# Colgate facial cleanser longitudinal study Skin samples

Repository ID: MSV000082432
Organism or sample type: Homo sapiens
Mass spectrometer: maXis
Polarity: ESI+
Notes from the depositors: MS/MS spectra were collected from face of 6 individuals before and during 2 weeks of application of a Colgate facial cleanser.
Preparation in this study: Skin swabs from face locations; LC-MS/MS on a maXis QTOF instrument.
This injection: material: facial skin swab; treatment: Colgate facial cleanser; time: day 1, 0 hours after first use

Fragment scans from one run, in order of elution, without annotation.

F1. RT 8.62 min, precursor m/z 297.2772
83.086 (59), 95.083 (56), 97.096 (65), 107.080 (29), 125.130 (24), 129.091 (48), 181.157 (26), 196.173 (34), 213.180 (29), 235.163 (36), 251.239 (51), 252.229 (29), 256.260 (53), 257.246 (26), 279.272 (37), 280.230 (29), 295.252 (23), 297.275 (100)

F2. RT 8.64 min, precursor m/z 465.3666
109.098 (14), 137.101 (14), 191.136 (11), 209.112 (11), 209.149 (13), 223.061 (19), 237.078 (11), 279.212 (15), 285.286 (10), 295.154 (9), 335.177 (10), 389.265 (13), 407.236 (11), 417.296 (10), 447.409 (22), 463.343 (12), 463.384 (11), 465.365 (100)

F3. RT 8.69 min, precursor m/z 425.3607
95.081 (13), 133.111 (13), 151.145 (23), 153.130 (17), 161.131 (16), 189.167 (19), 199.144 (16), 217.192 (19), 226.216 (18), 227.216 (13), 255.112 (12), 257.219 (18), 293.132 (13), 295.161 (17), 407.344 (15), 423.213 (36), 423.344 (15), 425.355 (100)

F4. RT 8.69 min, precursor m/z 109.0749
108.078 (9), 109.075 (100), 109.098 (32), 109.190 (4)

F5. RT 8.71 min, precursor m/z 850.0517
101.993 (9), 165.091 (10), 235.128 (10), 337.949 (9), 442.005 (8), 451.954 (9), 543.958 (11), 547.311 (8), 563.961 (12), 596.409 (8), 675.967 (12), 676.012 (8), 693.982 (12), 807.997 (100), 809.004 (16), 846.594 (8), 847.607 (28), 850.042 (32)

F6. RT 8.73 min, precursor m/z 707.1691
101.065 (11), 157.084 (15), 223.061 (13), 271.095 (11), 283.026 (14), 303.009 (11), 323.137 (11), 357.063 (12), 365.121 (15), 371.099 (11), 372.098 (28), 447.109 (13), 704.445 (12), 704.491 (13), 705.400 (11), 705.470 (12), 705.550 (13), 707.165 (100)

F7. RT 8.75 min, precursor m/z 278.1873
96.053 (47), 122.105 (57), 125.138 (46), 139.079 (65), 145.097 (46), 149.021 (52), 177.120 (50), 181.114 (57), 191.103 (17), 201.100 (40), 221.075 (9), 222.108 (9), 231.096 (20), 278.191 (100)

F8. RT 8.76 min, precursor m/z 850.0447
115.075 (8), 158.000 (7), 233.177 (8), 236.959 (11), 245.936 (10), 297.939 (8), 299.925 (11), 319.931 (10), 451.955 (7), 543.975 (8), 563.950 (7), 675.979 (14), 808.002 (100), 808.992 (33), 847.601 (17), 847.641 (12), 848.492 (8), 850.055 (36)

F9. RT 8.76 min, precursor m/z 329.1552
131.046 (19), 138.064 (11), 159.116 (16), 169.120 (12), 174.986 (12), 197.074 (7), 251.191 (12), 252.133 (9), 283.203 (22), 293.001 (12), 293.273 (8), 309.204 (6), 309.280 (5), 311.160 (10), 313.255 (4), 327.163 (7), 329.158 (100)

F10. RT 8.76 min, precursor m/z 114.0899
113.068 (16), 114.090 (100)

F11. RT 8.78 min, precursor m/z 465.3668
99.041 (7), 169.202 (6), 177.125 (7), 179.167 (5), 181.123 (6), 185.145 (7), 223.059 (6), 257.069 (6), 265.105 (6), 297.081 (7), 299.058 (7), 337.094 (6), 343.156 (6), 356.802 (6), 427.382 (8), 447.363 (7), 463.357 (9), 465.362 (100)

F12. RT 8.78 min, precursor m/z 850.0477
211.133 (12), 230.206 (7), 233.175 (10), 236.957 (7), 245.932 (7), 299.925 (14), 359.939 (12), 386.248 (10), 526.222 (7), 543.955 (11), 564.018 (8), 573.403 (8), 675.987 (12), 676.984 (8), 808.000 (100), 808.997 (20), 847.559 (12), 850.056 (44)

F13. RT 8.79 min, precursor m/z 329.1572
90.051 (20), 191.180 (12), 255.117 (13), 257.264 (21), 267.159 (10), 287.311 (12), 309.132 (19), 327.351 (18), 329.156 (100)

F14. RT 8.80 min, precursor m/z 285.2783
95.084 (11), 114.096 (10), 145.119 (14), 157.081 (13), 168.086 (13), 184.175 (10), 187.167 (15), 191.171 (13), 201.181 (9), 227.131 (13), 230.130 (10), 233.897 (13), 240.233 (9), 241.225 (10), 257.247 (100), 258.247 (14), 275.264 (14), 283.166 (10)

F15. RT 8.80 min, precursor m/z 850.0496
87.039 (7), 229.917 (7), 243.133 (7), 248.919 (7), 257.156 (7), 261.148 (6), 333.268 (6), 428.230 (7), 431.939 (8), 440.317 (7), 675.971 (18), 730.542 (7), 807.993 (100), 809.002 (24), 846.613 (9), 847.577 (10), 847.628 (11), 850.047 (50)

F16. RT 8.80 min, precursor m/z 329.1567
87.043 (28), 109.063 (16), 124.089 (12), 153.002 (17), 181.078 (19), 191.904 (12), 195.065 (14), 258.251 (16), 269.176 (13), 272.116 (22), 285.293 (18), 286.323 (16), 327.144 (13), 327.187 (16), 327.210 (13), 327.252 (18), 327.352 (16), 329.157 (100)

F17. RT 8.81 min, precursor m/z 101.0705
100.079 (23), 100.113 (22), 101.069 (100)

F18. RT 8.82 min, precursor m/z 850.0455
139.067 (9), 171.115 (10), 236.972 (9), 245.938 (12), 297.933 (14), 387.993 (9), 433.331 (10), 462.024 (9), 543.969 (19), 569.412 (10), 655.978 (10), 658.969 (9), 675.982 (11), 808.010 (100), 808.991 (16), 809.028 (18), 846.617 (9), 850.041 (27)

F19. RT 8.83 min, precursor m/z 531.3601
130.043 (27), 175.108 (19), 195.115 (20), 233.155 (18), 248.129 (24), 273.154 (23), 274.191 (21), 275.162 (100), 279.123 (21), 281.141 (32), 291.206 (23), 303.123 (19), 317.208 (21), 320.225 (22), 322.318 (22), 341.163 (24), 391.358 (19), 531.353 (72)

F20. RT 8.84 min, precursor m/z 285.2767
139.106 (8), 169.124 (5), 177.126 (7), 195.172 (7), 209.113 (5), 221.184 (6), 225.047 (4), 227.124 (5), 255.141 (9), 257.244 (86), 258.251 (16), 261.891 (7), 267.187 (10), 269.242 (10), 275.255 (11), 283.062 (2), 283.128 (7), 285.276 (100)

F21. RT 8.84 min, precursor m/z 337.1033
97.063 (8), 109.099 (6), 111.077 (6), 124.088 (8), 138.054 (6), 193.109 (8), 223.095 (5), 235.242 (6), 279.124 (9), 303.160 (5), 321.314 (9), 328.875 (5), 335.067 (4), 335.144 (11), 335.182 (5), 335.219 (15), 335.249 (9), 337.105 (100)

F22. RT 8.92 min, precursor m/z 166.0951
124.082 (13), 148.082 (27), 166.099 (100)

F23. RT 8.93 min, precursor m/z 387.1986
83.085 (10), 139.063 (11), 161.130 (17), 182.086 (10), 184.058 (8), 237.108 (6), 283.020 (10), 283.218 (11), 283.269 (11), 310.312 (8), 367.208 (11), 367.355 (5), 368.401 (16), 369.136 (10), 385.181 (8), 385.214 (7), 385.323 (6), 387.202 (100)

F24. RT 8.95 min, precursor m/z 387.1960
95.044 (18), 99.042 (19), 123.040 (16), 177.157 (20), 179.095 (25), 183.059 (16), 193.080 (14), 211.131 (18), 251.091 (14), 256.131 (20), 269.132 (24), 296.157 (16), 351.258 (20), 368.393 (18), 385.196 (19), 385.223 (21), 385.265 (93), 387.199 (100)

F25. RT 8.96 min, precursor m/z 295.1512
125.095 (12), 128.106 (18), 133.105 (18), 177.159 (17), 179.069 (22), 181.084 (53), 203.149 (14), 215.175 (18), 217.090 (28), 232.214 (7), 248.987 (14), 278.157 (15), 278.184 (19), 283.061 (16), 293.127 (15), 293.226 (22), 293.249 (16), 295.149 (100)

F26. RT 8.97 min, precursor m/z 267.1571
123.041 (70), 249.105 (100), 249.141 (100), 250.209 (79)

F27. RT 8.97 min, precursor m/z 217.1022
97.098 (100)

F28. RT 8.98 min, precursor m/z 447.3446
93.070 (8), 132.099 (11), 157.085 (17), 228.137 (11), 249.149 (8), 287.090 (7), 307.258 (13), 332.206 (8), 352.319 (8), 359.025 (10), 361.237 (11), 363.153 (7), 368.349 (7), 382.176 (7), 409.450 (9), 445.144 (6), 445.247 (17), 447.341 (100)

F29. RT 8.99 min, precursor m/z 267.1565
111.075 (15), 152.113 (18), 165.088 (18), 209.116 (25), 232.131 (12), 249.142 (21), 249.177 (13), 265.118 (17), 267.155 (100)

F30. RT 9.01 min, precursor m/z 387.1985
97.063 (18), 122.067 (14), 123.076 (18), 125.084 (15), 139.077 (19), 157.080 (15), 165.091 (18), 187.092 (15), 193.166 (21), 237.106 (17), 238.105 (9), 255.112 (13), 323.318 (8), 368.370 (20), 385.221 (13), 385.260 (60), 385.294 (19), 387.196 (100)

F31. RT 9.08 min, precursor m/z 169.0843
109.060 (5), 110.100 (6), 123.079 (17), 151.148 (19), 169.086 (100)

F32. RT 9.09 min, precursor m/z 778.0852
81.031 (16), 87.044 (32), 88.044 (18), 101.091 (17), 133.086 (17), 167.109 (19), 171.139 (17), 203.129 (26), 233.178 (23), 234.028 (16), 291.219 (33), 295.111 (16), 561.972 (16), 693.987 (100), 695.006 (21), 707.443 (19), 736.045 (37), 778.091 (31)

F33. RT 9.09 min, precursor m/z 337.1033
99.080 (85), 121.095 (34), 141.086 (100), 155.178 (98), 191.184 (87), 259.111 (85), 317.214 (63), 319.256 (58), 335.174 (34), 335.218 (52), 335.266 (64)

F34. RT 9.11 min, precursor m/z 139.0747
97.063 (11), 139.073 (100)

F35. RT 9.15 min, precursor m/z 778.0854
181.088 (19), 184.175 (16), 187.153 (17), 195.100 (16), 235.968 (16), 237.939 (29), 239.247 (23), 245.941 (16), 262.196 (19), 267.234 (30), 337.942 (19), 561.978 (26), 693.583 (19), 693.991 (100), 694.985 (18), 736.037 (30), 737.072 (24), 778.095 (40)

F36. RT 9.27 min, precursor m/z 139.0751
138.100 (39), 138.986 (3), 139.023 (13), 139.074 (100), 139.107 (37), 139.128 (10)

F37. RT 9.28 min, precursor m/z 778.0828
101.086 (13), 111.077 (14), 114.083 (13), 175.130 (26), 229.136 (14), 233.176 (19), 255.234 (19), 268.245 (13), 317.935 (14), 337.944 (19), 449.951 (13), 561.972 (25), 569.456 (14), 664.459 (30), 693.990 (100), 736.037 (32), 766.487 (13), 778.081 (67)

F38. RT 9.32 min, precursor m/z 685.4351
141.091 (10), 176.075 (8), 178.107 (10), 195.068 (10), 211.100 (11), 233.179 (17), 245.245 (8), 249.061 (10), 267.241 (10), 281.214 (11), 291.213 (13), 315.080 (9), 323.302 (16), 337.279 (9), 447.112 (8), 481.272 (9), 626.452 (10), 685.427 (100)

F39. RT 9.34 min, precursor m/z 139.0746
93.070 (45), 97.060 (28), 111.077 (10), 139.073 (100)

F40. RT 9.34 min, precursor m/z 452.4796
123.074 (8), 137.098 (6), 163.076 (7), 168.135 (18), 193.090 (11), 195.097 (6), 200.207 (11), 217.157 (6), 267.110 (5), 277.215 (5), 302.191 (5), 326.822 (5), 333.196 (6), 414.879 (5), 434.397 (5), 437.343 (8), 450.908 (6), 452.481 (100)

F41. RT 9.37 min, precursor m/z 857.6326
115.072 (10), 117.088 (15), 119.108 (5), 173.123 (5), 175.126 (7), 191.100 (4), 194.144 (5), 211.154 (5), 281.238 (4), 349.266 (8), 461.356 (4), 465.351 (5), 795.550 (4), 853.606 (4), 853.676 (8), 853.715 (5), 855.675 (5), 857.638 (100)

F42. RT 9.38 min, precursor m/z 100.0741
81.067 (25), 100.075 (100)

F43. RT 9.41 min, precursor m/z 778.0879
87.046 (14), 101.095 (11), 114.097 (10), 159.135 (11), 175.146 (11), 255.226 (22), 269.245 (19), 290.220 (14), 307.926 (10), 317.935 (10), 319.190 (15), 449.968 (17), 607.391 (11), 663.474 (10), 693.986 (100), 694.975 (17), 736.032 (47), 778.084 (27)

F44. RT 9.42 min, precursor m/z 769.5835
111.082 (6), 117.092 (11), 157.123 (4), 175.132 (5), 180.001 (4), 203.127 (5), 229.009 (5), 233.173 (7), 239.249 (4), 253.178 (5), 281.250 (9), 282.247 (5), 329.147 (4), 607.396 (5), 689.509 (5), 765.629 (6), 766.623 (5), 769.578 (100)

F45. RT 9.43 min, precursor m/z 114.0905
95.047 (20), 114.090 (100)

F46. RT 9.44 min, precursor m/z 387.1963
124.087 (22), 137.099 (20), 164.150 (15), 170.126 (17), 181.157 (15), 183.094 (16), 187.087 (13), 195.137 (18), 199.128 (14), 203.179 (19), 234.149 (12), 241.189 (22), 292.195 (15), 326.998 (11), 367.265 (13), 371.201 (15), 385.338 (55), 387.199 (100)

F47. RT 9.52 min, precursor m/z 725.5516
116.081 (4), 185.149 (4), 232.157 (4), 281.243 (4), 307.263 (4), 327.091 (4), 329.145 (4), 439.194 (5), 471.323 (4), 555.422 (4), 607.383 (8), 645.488 (5), 646.480 (6), 663.443 (12), 664.458 (9), 703.562 (4), 721.582 (4), 725.547 (100)

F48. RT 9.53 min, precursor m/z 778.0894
130.082 (17), 175.129 (22), 282.255 (15), 297.928 (21), 299.294 (17), 363.833 (16), 370.356 (22), 372.115 (15), 391.322 (18), 412.340 (22), 429.961 (22), 437.406 (16), 449.962 (34), 541.978 (19), 561.982 (19), 693.998 (100), 695.019 (38), 736.054 (62)

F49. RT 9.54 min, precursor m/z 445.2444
123.076 (15), 128.067 (19), 137.097 (15), 155.099 (19), 216.087 (21), 219.216 (16), 225.049 (26), 251.160 (18), 327.136 (14), 337.259 (21), 360.039 (12), 388.192 (11), 409.253 (19), 429.077 (17), 431.097 (16), 443.280 (19), 443.334 (49), 445.246 (100)

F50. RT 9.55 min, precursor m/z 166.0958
124.083 (8), 125.077 (10), 149.173 (9), 149.955 (6), 166.094 (100)

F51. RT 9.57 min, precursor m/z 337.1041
95.080 (14), 97.062 (16), 127.071 (7), 156.137 (15), 166.085 (11), 207.099 (11), 221.113 (11), 252.129 (15), 262.151 (7), 265.095 (10), 273.160 (9), 279.145 (12), 280.095 (12), 321.313 (20), 335.132 (9), 335.204 (16), 335.275 (8), 337.101 (100)

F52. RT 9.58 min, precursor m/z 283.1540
77.099 (32), 97.097 (26), 113.094 (89), 156.132 (49), 167.103 (56), 181.081 (41), 192.876 (59), 220.863 (48), 242.138 (35), 249.147 (21), 256.222 (14), 265.245 (59), 281.245 (100), 283.152 (71)

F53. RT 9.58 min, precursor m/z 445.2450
101.064 (100), 123.076 (41), 161.093 (95), 177.114 (43), 205.195 (51), 231.138 (74), 237.141 (63), 255.110 (66), 283.244 (40), 381.193 (67), 383.228 (48), 385.136 (77), 394.230 (60), 410.180 (78), 429.083 (93), 429.308 (61), 443.324 (56), 443.358 (43)

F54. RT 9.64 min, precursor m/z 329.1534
98.980 (10), 111.080 (25), 139.074 (24), 189.162 (16), 195.098 (24), 218.055 (15), 255.118 (31), 269.067 (18), 271.146 (13), 271.215 (44), 275.262 (18), 282.278 (30), 309.235 (17), 327.137 (18), 327.166 (17), 327.312 (16), 329.156 (100)

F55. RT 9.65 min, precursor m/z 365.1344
87.043 (27), 128.903 (7), 149.020 (18), 177.088 (16), 197.123 (13), 201.130 (22), 209.090 (14), 210.119 (13), 217.196 (17), 235.166 (14), 237.114 (14), 292.160 (19), 304.133 (16), 323.299 (10), 324.199 (13), 331.222 (10), 349.268 (16), 365.131 (100)

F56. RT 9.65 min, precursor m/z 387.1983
121.093 (23), 149.037 (4), 157.108 (19), 187.087 (18), 207.139 (19), 235.166 (21), 251.162 (15), 255.114 (22), 256.130 (21), 283.150 (17), 309.211 (15), 310.208 (22), 327.142 (21), 339.329 (18), 385.176 (26), 385.213 (20), 385.257 (29), 387.203 (100)

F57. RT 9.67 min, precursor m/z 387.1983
125.087 (30), 137.053 (23), 167.053 (24), 167.074 (36), 252.198 (17), 267.168 (21), 283.151 (27), 309.196 (15), 321.295 (18), 368.380 (7), 369.269 (26), 371.222 (15), 385.182 (23), 385.221 (21), 385.261 (39), 385.298 (26), 387.198 (100)

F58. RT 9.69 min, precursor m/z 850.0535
87.043 (4), 115.109 (4), 117.092 (8), 133.084 (4), 173.153 (10), 175.128 (7), 233.171 (6), 328.977 (5), 431.945 (4), 449.253 (4), 471.954 (7), 543.963 (7), 675.983 (16), 695.984 (5), 808.001 (100), 808.997 (19), 847.601 (4), 850.052 (37)

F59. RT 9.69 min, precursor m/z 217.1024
155.087 (100)

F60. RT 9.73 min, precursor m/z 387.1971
127.074 (12), 157.115 (8), 195.098 (10), 197.112 (11), 215.044 (13), 225.149 (16), 253.142 (12), 265.109 (14), 299.050 (9), 341.189 (5), 348.136 (15), 385.182 (16), 385.210 (13), 385.258 (34), 385.301 (30), 387.202 (100)
